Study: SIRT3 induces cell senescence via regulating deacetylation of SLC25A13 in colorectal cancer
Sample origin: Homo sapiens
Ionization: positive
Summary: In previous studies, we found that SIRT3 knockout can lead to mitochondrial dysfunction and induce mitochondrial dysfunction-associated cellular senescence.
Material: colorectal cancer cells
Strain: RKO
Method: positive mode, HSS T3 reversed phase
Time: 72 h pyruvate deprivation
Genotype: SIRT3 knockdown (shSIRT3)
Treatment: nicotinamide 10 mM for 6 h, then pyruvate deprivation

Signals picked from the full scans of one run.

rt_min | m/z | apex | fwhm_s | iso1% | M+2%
8.51 | 159.0645 | 1.4e6 | 5 | - | -
8.51 | 714.5552 | 1.1e6 | 8 | - | -
8.51 | 705.2187 | 9.7e5 | 7 | - | -
8.51 | 241.1082 | 8.1e5 | 5 | - | -
8.51 | 659.8209 | 8.1e5 | 13 | - | -
8.51 | 659.9753 | 7.1e5 | 5 | - | -
8.51 | 779.7874 | 6.1e5 | 10 | - | -
8.51 | 154.1219 | 6.0e5 | 5 | - | -
8.51 | 769.3294 | 5.9e5 | 6 | - | -
8.51 | 206.1166 | 4.6e5 | 5 | - | -
8.51 | 952.6280 | 4.4e5 | 9 | - | -
8.51 | 117.0366 | 3.9e5 | 6 | - | -
8.51 | 840.4421 | 3.9e5 | 4 | - | -
8.51 | 651.2804 | 3.6e5 | 8 | - | -
8.51 | 651.2029 | 3.5e5 | 8 | - | -
8.51 | 952.5165 | 3.4e5 | 11 | - | -
8.51 | 769.6016 | 2.9e5 | 6 | - | -
8.51 | 440.1462 | 2.8e5 | 14 | - | -
8.51 | 939.8444 | 2.7e5 | 4 | - | -
8.52 | 114.0911 | 4.0e6 | 7 | 7 | -
8.52 | 714.6387 | 9.7e5 | 9 | - | -
8.52 | 134.9927 | 7.3e5 | 4 | - | -
8.52 | 857.4652 | 6.2e5 | 9 | - | -
8.52 | 845.8609 | 4.1e5 | 15 | - | -
8.52 | 195.0868 | 4.0e5 | 4 | - | -
8.52 | 376.1151 | 3.6e5 | 4 | - | -
8.52 | 650.8939 | 3.3e5 | 12 | - | -
8.52 | 716.1378 | 3.3e5 | 8 | - | -
8.52 | 779.2397 | 3.3e5 | 12 | - | -
8.52 | 715.0571 | 2.9e5 | 14 | - | -
8.54 | 172.0960 | 8.2e5 | 6 | - | -
8.54 | 705.3021 | 6.0e5 | 13 | - | -
8.54 | 205.9143 | 5.8e5 | 4 | - | -
8.54 | 292.9457 | 5.5e5 | 4 | - | -
8.54 | 110.5216 | 5.4e5 | 13 | - | -
8.54 | 129.1018 | 4.1e5 | 5 | - | -
8.54 | 375.1278 | 3.7e5 | 5 | - | -
8.54 | 770.6912 | 2.7e5 | 6 | - | -
8.56 | 214.1063 | 3.0e6 | 4 | - | -
8.56 | 168.1011 | 8.0e5 | 5 | - | -
8.56 | 474.2309 | 5.1e5 | 5 | - | -
8.56 | 217.1060 | 4.5e5 | 7 | - | -
8.56 | 186.1116 | 3.5e5 | 11 | - | -
8.56 | 160.0419 | 3.2e5 | 5 | - | -
8.56 | 190.1065 | 2.6e5 | 5 | - | -
8.57 | 212.0907 | 1.3e6 | 5 | - | -
8.57 | 306.1465 | 6.2e5 | 6 | - | -
8.59 | 715.9716 | 3.9e5 | 10 | - | -
8.59 | 715.8881 | 2.8e5 | 11 | - | -
8.59 | 716.0555 | 2.7e5 | 22 | - | -
8.60 | 323.1042 | 8.0e5 | 5 | - | -
8.60 | 247.0735 | 5.9e5 | 4 | - | -
8.60 | 313.1528 | 3.7e5 | 4 | - | -
8.60 | 932.9346 | 2.8e5 | 17 | - | -
8.62 | 291.1323 | 1.3e6 | 6 | - | -
8.62 | 112.0755 | 1.3e6 | 6 | - | -
8.62 | 152.0699 | 5.3e5 | 10 | - | -
8.64 | 238.0706 | 2.9e6 | 4 | 11 | -
8.64 | 414.2464 | 4.2e5 | 4 | - | -
8.65 | 276.1249 | 4.7e6 | 4 | 12 | -
8.65 | 381.0985 | 1.5e6 | 5 | 49 | -
8.65 | 162.0034 | 8.7e5 | 5 | - | -
8.65 | 464.2039 | 4.2e5 | 8 | - | -
8.65 | 517.1936 | 3.0e5 | 5 | - | -
8.67 | 252.1217 | 1.7e6 | 4 | - | -
8.67 | 502.1828 | 5.9e5 | 4 | - | -
8.69 | 110.5215 | 5.2e5 | 9 | - | -
8.69 | 243.1327 | 4.7e5 | 5 | - | -
8.69 | 143.0389 | 2.9e5 | 61 | - | -
8.70 | 199.9869 | 3.9e6 | 130 | - | -
8.70 | 210.0750 | 6.2e5 | 5 | - | -
8.70 | 227.9816 | 5.4e5 | 112 | - | -
8.70 | 231.0422 | 4.1e5 | 5 | - | -
8.70 | 167.0120 | 3.7e5 | 111 | - | -
8.70 | 167.9812 | 3.0e5 | 101 | - | -
8.70 | 260.1843 | 2.9e5 | 4 | - | -
8.70 | 337.1738 | 2.8e5 | 6 | - | -
8.72 | 349.1045 | 5.6e5 | 5 | - | -
8.72 | 470.1570 | 2.7e5 | 4 | - | -
8.73 | 377.0993 | 1.0e6 | 4 | - | -
8.73 | 113.0959 | 2.8e5 | 6 | - | -
8.73 | 780.9674 | 2.7e5 | 30 | - | -
8.75 | 185.1064 | 1.0e6 | 5 | - | -
8.75 | 184.0988 | 6.7e5 | 6 | - | -
8.75 | 348.0684 | 6.2e5 | 51 | - | -
8.77 | 137.0262 | 5.2e5 | 4 | - | -
8.77 | 317.2054 | 5.0e5 | 9 | - | -
8.77 | 97.9914 | 4.3e5 | 113 | - | -
8.77 | 281.1133 | 2.6e5 | 6 | - | -
8.78 | 171.9921 | 3.3e6 | 107 | - | -
8.78 | 453.3411 | 2.3e6 | 5 | 21 | -
8.78 | 170.1167 | 1.2e6 | 5 | - | -
8.78 | 188.1272 | 9.7e5 | 5 | - | -
8.78 | 314.0852 | 6.4e5 | 5 | - | -
8.78 | 475.3230 | 5.5e5 | 4 | - | -
8.78 | 142.1220 | 5.0e5 | 5 | - | -
8.78 | 227.1742 | 4.8e5 | 5 | - | -
8.78 | 210.1087 | 4.5e5 | 4 | - | -
8.78 | 190.0489 | 4.4e5 | 8 | - | -
8.78 | 126.0909 | 4.2e5 | 7 | - | -
